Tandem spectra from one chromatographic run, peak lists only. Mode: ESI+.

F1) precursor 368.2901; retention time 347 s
351.2630 100
350.1772 75
194.0579 40
224.1787 39
323.1474 37
310.2021 31
268.1656 19
309.3292 18
327.0916 17
336.1928 17
292.2090 16
333.1716 15
332.2314 12
294.3104 11
341.1487 10
305.2078 9
283.0788 8
240.1943 8

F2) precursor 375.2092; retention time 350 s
375.2073 100
357.1562 23
358.2006 19
221.0273 14
330.2129 8
293.2698 7
310.2469 6
292.1720 6
185.1517 4
311.3168 4
309.1672 3
210.1886 3
339.2441 2
291.1450 2
340.1477 2
277.2163 2
172.1038 2
235.1623 1

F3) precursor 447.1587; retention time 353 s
429.1813 100
430.3491 65
431.1641 45
289.1934 33
141.1375 29
307.2466 18
294.2666 16
359.0677 13
364.1040 13
232.9655 12
276.1331 12
428.4854 12
295.2133 12
387.2224 11
345.3546 10
401.3767 9
310.2647 9
402.4495 9

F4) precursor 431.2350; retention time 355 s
320.8487 100
318.8598 48
220.9967 16
208.9303 10
413.1441 10
343.1284 6
210.9493 5
386.7901 3
321.8499 2
414.2780 2
119.0860 2

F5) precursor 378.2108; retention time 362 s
361.1299 100
295.0439 94
251.1081 13
249.0949 12
207.9856 12
360.2742 10
171.0092 8
173.1564 7
294.0975 5
154.1348 4
170.0711 3
333.1858 3
344.0719 3
237.2199 2
223.1144 2

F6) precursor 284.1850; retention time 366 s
239.1248 100
266.2987 75
267.2441 35
196.0710 25
207.0359 24
249.2552 24
252.1219 22
137.1342 21
238.2449 17
228.9644 15
247.9504 13
108.9995 12
256.7793 9
172.1172 8
221.9608 8
130.1218 7
244.0307 7
168.0226 6

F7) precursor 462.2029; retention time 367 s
445.1636 100
444.2801 48
399.1999 18
416.8214 8
377.2519 8
221.1125 8
418.2540 7
453.4142 6
381.1000 6
321.3074 6
402.1895 6
224.0358 5
261.2000 5
404.3914 4
430.2232 4
285.1033 4
355.1099 4
415.0626 4

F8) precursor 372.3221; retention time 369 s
327.1285 100
356.0696 55
354.2214 54
260.2077 41
296.2731 32
355.1432 28
309.2563 24
259.1563 23
295.2275 14
147.0909 10
242.1324 10
129.0296 9
221.1794 9
277.2279 9
314.3102 8
334.3242 7
340.2472 6
130.0995 5

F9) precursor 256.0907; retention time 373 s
238.0264 100
209.0258 43
200.0465 22
201.0547 7
179.0583 6
237.0802 6
180.9914 3
210.0520 3
111.0687 2
207.9733 2

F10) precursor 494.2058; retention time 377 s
449.1219 100
476.1829 49
477.1262 19
434.1071 17
431.0214 8
485.6913 8
450.8222 7
238.0614 7
435.1732 7
436.2849 7
488.0057 7
482.8017 6
461.3847 5
393.0011 4
239.1054 4
466.5103 4
187.0603 4
171.0766 4

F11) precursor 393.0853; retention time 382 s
337.0380 100
375.2122 91
155.0382 9
376.2049 8
357.2692 7
330.2137 7
347.2065 7
333.3339 6
259.2943 5
348.1393 5
173.1223 5
351.1374 5
171.0890 5
172.1376 5
361.2432 4
249.0341 4
250.2894 4
239.2125 4

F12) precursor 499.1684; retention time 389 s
262.0775 100
260.0806 82
128.9541 9
115.0751 8
228.2003 6
199.2144 6
413.1628 6
197.8482 6
232.2261 6
113.8759 5
441.2555 5
244.2301 5
146.1216 5
164.9281 5
134.9417 5
256.0346 5
164.9232 5

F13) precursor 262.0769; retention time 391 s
177.9323 100
244.1395 24
245.1408 18
243.2064 13
231.0655 3
164.0686 3
218.1815 3
230.1726 2

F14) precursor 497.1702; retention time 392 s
259.9631 100
261.0174 89
347.1922 17
480.3585 13
463.3899 12
481.3293 12
453.1749 11
462.7014 8
405.3616 6
479.3604 5
175.1642 5
289.2105 5
231.1454 5
454.0995 4
258.8129 3
291.1724 3
438.2547 2
115.0520 2

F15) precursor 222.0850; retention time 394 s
153.9580 100
190.8898 44
220.2397 24
164.8696 16
194.0064 8

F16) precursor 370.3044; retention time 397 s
334.2350 100
328.0810 19
195.0360 17
311.2939 15
128.9536 8
137.0460 5
165.0151 5
234.1456 5
316.2237 5
266.2081 5
164.9177 4
364.6556 4
115.0413 4

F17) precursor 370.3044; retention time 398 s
334.2929 100
353.1937 34
352.1891 29
312.2220 15
325.3311 11
328.1625 11
335.3650 10
311.2375 7
307.2113 6
327.2049 6
281.0313 6
310.0643 6
326.3439 5
317.1031 5
294.2831 4
172.1014 4
154.8091 4
329.0744 4

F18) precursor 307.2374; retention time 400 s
289.2254 100
307.2414 58
290.2237 38
235.1044 26
263.1064 19
249.1480 11
277.0535 8
247.1023 4
271.1534 4
193.1067 3
260.1411 3
221.1257 3
291.2840 3
206.1031 3
243.1428 3

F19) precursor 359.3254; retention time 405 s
296.2006 100
342.1672 93
341.1819 69
210.0913 46
185.0255 38
278.1837 34
211.0544 24
294.1717 22
293.2230 18
311.2584 17
314.2534 14
312.2388 10
193.0780 7
295.3634 7
276.3067 7
277.2564 6
331.1084 5
214.2279 4

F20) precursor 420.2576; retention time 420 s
375.1601 100
215.0591 67
402.3714 13
343.0975 12
403.2672 8
357.2805 6
276.0678 5
411.7720 5
275.1604 4
294.2666 3
127.1291 2

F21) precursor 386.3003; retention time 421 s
276.2488 100
323.1660 80
294.2076 63
341.1804 53
275.2510 35
350.1939 32
368.2328 29
369.2233 13
309.1046 12
305.2404 10
293.2665 8
328.2719 7
277.1207 7
310.2674 6
326.2220 6
207.2385 5
315.0921 5
269.2874 4

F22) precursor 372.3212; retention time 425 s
327.0813 100
356.0960 58
309.2552 28
260.2090 24
354.1499 21
334.2245 18
259.2364 13
355.1280 12
128.9934 8
336.1774 6
314.3598 6
242.1502 6
130.0644 5
294.2093 4
283.2044 4
269.2521 4
330.0283 4
312.3058 4

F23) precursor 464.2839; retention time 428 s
419.2792 100
446.2872 99
447.2395 74
455.8292 59
428.1494 47
401.3616 44
334.2185 42
432.1545 24
171.2102 23
406.4399 19
99.0756 17
113.0358 13
418.4071 12
96.9875 12
425.8917 12
115.0631 11
306.2493 9
341.4143 9

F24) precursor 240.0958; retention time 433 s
222.0313 100
209.0013 36
221.0552 17
223.1008 5
181.0991 4
208.0410 4
195.0941 3

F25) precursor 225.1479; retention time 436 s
208.0479 100
189.1468 93
207.0681 80
179.2029 27
153.0682 22
165.1754 13
129.0928 12
208.9757 10
105.1264 10
180.0633 10
197.0550 8
151.0371 8
111.1277 7
99.0223 4
125.0311 3
96.9673 3
149.1627 3
154.1465 2

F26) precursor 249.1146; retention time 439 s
231.0683 100
220.0313 46
189.0278 19
208.0394 19
207.1783 17
191.0929 15
165.0816 12
133.0863 11
193.1138 8
217.0638 8
213.1367 8
151.9226 7
221.1551 7
203.1123 7
176.1095 7
179.0312 6
232.0550 5
139.0844 5

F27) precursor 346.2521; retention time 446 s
346.2524 100
200.1431 21
264.1745 11
118.0650 6
263.1621 1

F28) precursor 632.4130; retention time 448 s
475.1899 100
263.0312 49
206.9494 42
531.3029 27
587.4042 25
614.3644 18
596.3640 14
464.8394 10
615.4003 8
572.1977 8
597.3897 7
446.1499 6
261.2112 6
177.0057 6
569.3757 5
483.2414 4
574.3926 4
551.0611 4

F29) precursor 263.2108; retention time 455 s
246.0462 100
245.1322 96
205.9841 49
179.9445 34
227.1471 31
207.0222 22
203.1572 19
221.0545 16
217.1842 12
161.1275 11
163.1384 9
149.0580 9
235.1652 8
175.1409 7
146.9779 7
121.0705 7
153.0120 7
170.0414 6

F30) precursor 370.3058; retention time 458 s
334.2346 100
328.0813 15
332.2196 8
311.2951 7
327.0806 6
316.2238 5
352.3860 5
128.9534 5
206.1144 4
321.1277 4
346.2999 4
212.9769 4
209.8725 4
120.1413 3

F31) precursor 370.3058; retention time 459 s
334.1743 100
325.1921 30
352.2338 19
307.2490 9
312.1968 8
353.2385 8
294.2233 6
328.1604 4
284.9085 4
335.2813 3
327.3734 3
310.1307 3
311.2563 3
282.0065 2
338.1764 2
332.2284 2
296.1880 2
195.0277 2

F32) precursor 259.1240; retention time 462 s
241.0770 100
175.1450 15
242.2127 12
161.0403 10
203.1165 9
213.1195 9
223.0824 7
189.2052 7
173.1016 6
217.0417 6
185.1049 6
146.9894 5
142.9426 5
199.0174 5
227.0443 4
215.1554 4
231.1756 4
171.1217 3

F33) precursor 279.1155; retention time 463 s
263.1041 100
262.1913 21
196.1250 14
245.2403 12
122.9937 9
170.1078 8
148.0417 8
244.2245 8
264.1468 7
236.2672 5
209.1532 5
149.0845 5
95.0999 5
113.0984 4
210.0987 3
175.1281 3
111.1235 3
108.9506 2

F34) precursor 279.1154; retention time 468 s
261.1860 100
262.2032 53
243.1801 30
205.0711 11
208.2281 7
165.1885 6
148.0919 6
137.0945 6
147.1856 5
167.0620 4
244.2547 4
153.1695 4
123.1343 4
177.1592 4
163.1268 4
195.2212 4
187.1361 4
151.0920 3

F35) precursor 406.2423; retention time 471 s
343.2171 100
361.2421 83
388.2329 18
389.2310 16
276.2160 14
187.1456 8
323.1877 5
361.9993 4
345.1502 3
359.0566 3
332.2172 2
199.1586 2
201.2392 2
397.2912 2

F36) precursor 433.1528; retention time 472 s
377.0160 100
320.8855 83
322.8359 40
279.0500 29
244.9629 13
335.1256 11
215.0938 11
415.2045 10
318.8174 9
222.9749 6
208.9130 4
416.2629 3
210.9286 3
159.0792 3
271.1003 3
226.8356 2

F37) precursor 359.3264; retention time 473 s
314.1933 100
210.0528 64
296.2172 53
341.2540 40
342.1832 18
294.1709 16
278.2223 14
185.0735 12
313.3634 10
312.2936 9
211.0920 8
293.1742 8
295.3016 7
311.1566 6
193.1902 6
285.2859 5
301.0056 3
212.2116 2

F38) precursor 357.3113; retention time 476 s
312.1693 100
294.2014 31
172.0402 29
339.2027 18
245.1933 14
212.2399 8
340.3069 7
276.2347 6
115.0414 5
297.1702 4
227.1405 4
283.2659 4
301.1559 3
341.1139 3
247.0870 3

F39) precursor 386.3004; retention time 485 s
323.2000 100
341.1976 82
276.0255 62
368.3470 55
305.1940 17
369.2251 14
292.0331 11
350.1563 9
328.2300 9
293.3260 7
185.0804 6
351.2370 6
338.9940 6
377.6817 6
344.1199 5
288.2018 5
321.0393 5
256.1586 5

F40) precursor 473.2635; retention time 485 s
473.2692 100
361.1523 59
221.1096 30
184.8880 28
233.0801 22
360.1485 17
235.0788 16
362.1497 15
128.9532 14
119.0856 13
455.2443 12
430.2283 11
229.0284 10
424.9415 10
223.1038 10
93.9531 9
228.2764 9

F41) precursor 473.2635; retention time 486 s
455.2194 100
456.2459 58
428.8371 26
417.1601 20
414.9991 19
392.1799 18
388.1761 16
427.8191 12
437.2090 12
410.4414 11
429.5110 9
311.2546 9
378.6795 9
323.0234 7
409.7817 6
275.1575 6
464.4274 6
385.1212 6

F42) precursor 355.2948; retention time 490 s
310.1660 100
276.2340 42
337.2567 26
292.1784 26
255.0742 25
267.0009 19
199.1209 12
275.2524 10
257.1555 9
295.0586 8
274.1852 7
299.2375 7
338.2090 7
327.3812 6
239.0662 6
293.2169 4
309.3668 4
253.2487 4

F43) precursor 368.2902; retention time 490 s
103.0753 100
128.9537 83
327.0781 82
332.2169 79
342.8615 51
362.7180 49
315.9015 40
273.1604 37
151.8929 36

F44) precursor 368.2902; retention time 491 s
323.0680 100
350.1777 87
351.2061 67
309.2050 51
310.1663 38
324.2158 20
305.2036 19
327.2487 17
294.2200 14
311.0611 14
332.3553 11
282.9893 11
333.3087 10
194.1089 9
336.1743 8
287.2088 8
286.1904 8
132.1627 8

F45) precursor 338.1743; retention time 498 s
128.9533 100
95.0861 40
234.7653 38
95.8899 35
105.0323 33
332.3529 32
218.2184 32
109.9756 29

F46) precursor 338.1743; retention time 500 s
320.2422 100
321.3165 86
276.1606 17
300.9020 15
294.8461 14
293.1555 13
282.1883 12
251.2776 12
221.2818 10
301.8206 7
156.8831 6
252.0066 6
99.0348 6
236.0627 5
278.8678 5
203.2124 4
175.1255 3
292.0876 3

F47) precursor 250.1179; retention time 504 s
169.9784 100
81.0324 38
207.9991 20
232.0995 7
233.1129 6
141.9656 5

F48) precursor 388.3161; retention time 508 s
343.2520 100
278.2005 52
296.2098 51
371.2348 11
370.2609 11
325.2183 6
163.0351 6
294.2799 5
352.2153 5
332.1590 5
356.2997 4
331.2778 4
306.8420 3
303.0656 3

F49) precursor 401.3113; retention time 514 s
236.0542 100
383.1984 57
195.0716 28
268.1539 20
301.2091 12
356.9079 9
220.0427 8
300.1642 8
365.3181 8
384.1415 8
319.1714 7
356.1282 6
359.1938 6
311.3172 5
343.1775 5
233.1006 5
251.2766 5
211.0003 4

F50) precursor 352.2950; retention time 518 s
159.0652 100
334.1748 97
194.1145 97
128.9532 63
334.2333 59
294.9037 42
224.1250 40
182.1491 32
118.8920 31
101.0586 31
96.8712 26

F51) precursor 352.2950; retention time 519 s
334.1737 100
307.2615 50
238.1311 48
294.3512 42
335.2449 30
274.9973 25
292.1545 21
319.3400 17
259.2642 17
289.2055 15
129.9944 15
336.2664 14
194.1570 14
208.0356 14
324.3432 12
316.1053 11
308.0204 11
226.0338 11

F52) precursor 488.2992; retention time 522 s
327.2528 100
195.0360 72
119.0853 57
192.1585 32
128.9532 29
127.1113 26
116.9676 18
232.1874 15
409.0262 15
340.6746 13
430.1905 13
97.1361 13
311.9740 12
119.9539 11

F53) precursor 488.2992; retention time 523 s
470.3499 100
471.2253 82
327.2614 56
443.0138 41
415.2737 29
194.9208 26
403.0400 25
425.0871 24
452.2428 17
443.8657 16
456.2175 15
429.2944 13
296.1606 12
432.4169 11
192.1197 9
465.9618 9
188.0246 8
475.2347 7

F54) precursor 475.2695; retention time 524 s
457.3481 100
430.4253 33
394.3492 16
417.1666 15
321.2909 13
439.2237 9
458.2177 9
302.8626 9
343.2784 9
431.7889 8
449.2015 8
466.3806 7
279.1863 6
419.2060 6
330.2241 6
392.8496 6
314.2809 6
459.0486 6

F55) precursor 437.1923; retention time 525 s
437.1931 100
98.9841 19
212.9461 3
210.9487 3
128.9529 2
385.3033 1
95.0852 1
407.2365 1
319.7905 1
413.1388 1
237.2256 1
165.1659 1
247.9563 1
161.0301 1
268.7141 1

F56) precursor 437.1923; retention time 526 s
419.2885 100
324.7864 87
392.2122 68
322.8466 68
377.2296 29
420.2925 25
391.1631 13
212.7700 11
352.1569 10
394.0067 10
428.2009 10
402.3339 9
208.1843 8
374.1705 8
379.1156 7
326.9667 7
369.1068 7
239.1098 6

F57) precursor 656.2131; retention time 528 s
611.1642 100
638.5179 46
637.7857 37
596.0189 22
591.3274 18
541.5068 17
450.7234 15
462.2437 14
383.2386 14
636.0158 13
599.2091 13
404.4899 12
534.8493 12
571.2045 11
582.3021 9
427.4623 9
552.0430 9
593.7287 8

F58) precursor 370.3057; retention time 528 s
334.2350 100
208.1307 20
195.0353 19
328.0809 15
311.2931 11
128.9529 9
194.1139 8
124.0869 7
220.1317 5
316.2250 5
116.9680 4
284.8380 3
95.0856 3
90.0626 3
140.9552 2
269.8706 2
252.0973 2
92.0441 2

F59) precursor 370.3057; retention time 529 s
334.1399 100
325.1600 51
352.2097 32
353.2226 25
247.1694 15
294.1679 15
307.2185 12
324.1827 9
335.1578 8
208.1516 8
282.0869 7
289.1472 6
280.9888 6
312.2504 5
316.2882 4
310.1197 4
338.1915 4
328.0920 4

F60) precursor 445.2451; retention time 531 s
428.9455 100
413.3068 46
427.1989 33
221.1405 8
400.3114 8
436.7970 6
387.1982 6
382.3881 5
341.0960 5
307.2095 5
237.0077 4
409.1810 4
401.1644 4
362.9687 4
357.2361 4
346.7045 4
343.2813 3
384.9449 3

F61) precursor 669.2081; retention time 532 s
311.2937 100
283.2624 84
312.2970 22
284.2675 13
327.0983 10
128.9527 10
283.1087 8
133.0854 8
313.3007 5
626.8845 5
555.2281 4
402.0376 4
266.2217 4
111.9163 4
254.2263 4
601.5526 4
560.3389 4
306.6836 4

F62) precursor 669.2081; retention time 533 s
311.3025 100
283.1841 75
613.1985 66
651.3979 25
312.3339 16
650.6301 16
632.8692 15
284.1486 13
625.1998 12
642.1310 10
313.3247 9
623.9736 8
473.6704 7
660.4243 6
606.3309 5
646.8125 5
537.4111 5
386.3775 5

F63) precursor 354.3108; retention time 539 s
103.0228 100
175.1173 97
336.1630 81
337.2749 79
266.9767 60
309.1703 34
290.8345 25
285.0935 22
268.8009 13
265.1999 11
312.9973 10
179.1558 9
282.1365 9
296.2841 8
175.8436 8
197.9814 7
301.1462 6
140.0992 5

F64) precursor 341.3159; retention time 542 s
323.1776 100
285.2658 71
267.2959 70
278.1444 43
281.0508 41
324.2814 35
165.1549 28
299.1835 27
258.0377 24
305.1704 22
255.1969 18
271.1725 16
277.0602 15
310.9598 15
195.1737 15
310.2964 14
223.1906 14
123.0416 13

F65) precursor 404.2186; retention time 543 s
321.1718 100
386.1438 89
128.9526 35
387.2227 32
310.8607 23
110.9661 18
320.3791 18
339.9144 17
91.8827 16
126.8341 16
123.0961 16
360.1838 16
302.9471 15

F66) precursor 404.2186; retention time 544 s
386.2025 100
387.2176 48
359.2046 35
341.3098 27
368.1978 16
348.1796 11
319.1712 11
362.2386 11
372.1654 10
344.1520 9
307.1754 8
218.2650 7
370.2829 7
247.0522 7
373.9608 6
148.9030 6
360.9929 6
360.2496 5

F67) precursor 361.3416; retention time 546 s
329.2303 100
343.2469 20
359.2325 20
279.1930 18
128.9535 14
263.2361 14
278.1899 13
278.1317 12
207.1079 12
200.1428 12
180.0381 11
299.2576 10
280.2633 10
344.1765 10
283.1982 8
101.8689 8
249.1423 7

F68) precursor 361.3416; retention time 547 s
316.2566 100
329.2267 62
343.2729 50
262.1556 23
344.1484 16
261.1296 9
255.1139 7
148.0894 6
359.2451 6
279.2670 5
264.1768 5
249.1731 5
300.2550 4
276.2587 4
256.7748 3
298.0120 3
187.0837 3
233.2458 2

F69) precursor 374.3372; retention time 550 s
374.3421 100
128.9532 20
255.2301 11
214.1590 10
119.0848 10
221.1104 8
357.1747 6
331.1318 6
223.9352 6
318.1048 5
273.2884 5
207.0746 5
284.3035 4
91.1287 4

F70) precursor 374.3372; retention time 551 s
356.1901 100
357.3186 99
214.2666 28
328.1814 18
228.7548 17
293.0193 16
227.0545 13
256.0272 8
216.0489 8
207.0074 7
149.0050 6
299.2804 6
337.8283 5
171.1072 4
329.1203 3

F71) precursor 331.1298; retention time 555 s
275.0951 100
175.0312 60
231.0399 40
83.1056 7
227.0461 5
181.0154 4
313.0604 4
101.0442 3

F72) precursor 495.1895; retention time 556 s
439.1014 100
369.1713 17
440.0399 3
477.2658 3

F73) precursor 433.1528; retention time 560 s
388.1388 100
377.0469 45
320.9161 25
387.1437 13
279.0529 12
335.0886 8
322.8471 6
244.9208 6
215.1255 5
222.9661 4
415.2007 3

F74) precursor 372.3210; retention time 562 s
327.1452 100
356.1742 71
260.2757 44
309.2968 29
354.3687 27
355.2969 22
259.2475 18
129.0644 14
336.3193 13
291.3290 11
242.2082 9
295.1508 7
312.1960 7
283.3155 7
147.0849 5
240.9770 5
330.0555 4
260.9573 4

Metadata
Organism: Mus musculus
Mass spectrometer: LTQ Orbitrap Velos
Method: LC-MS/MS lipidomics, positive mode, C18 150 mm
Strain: C57BL/6J
Extract: MPLEx chloroform/methanol, lipid phase
Time: 1 days
Material: brain cortex
Treatment: West Nile virus E218A mutant
Study: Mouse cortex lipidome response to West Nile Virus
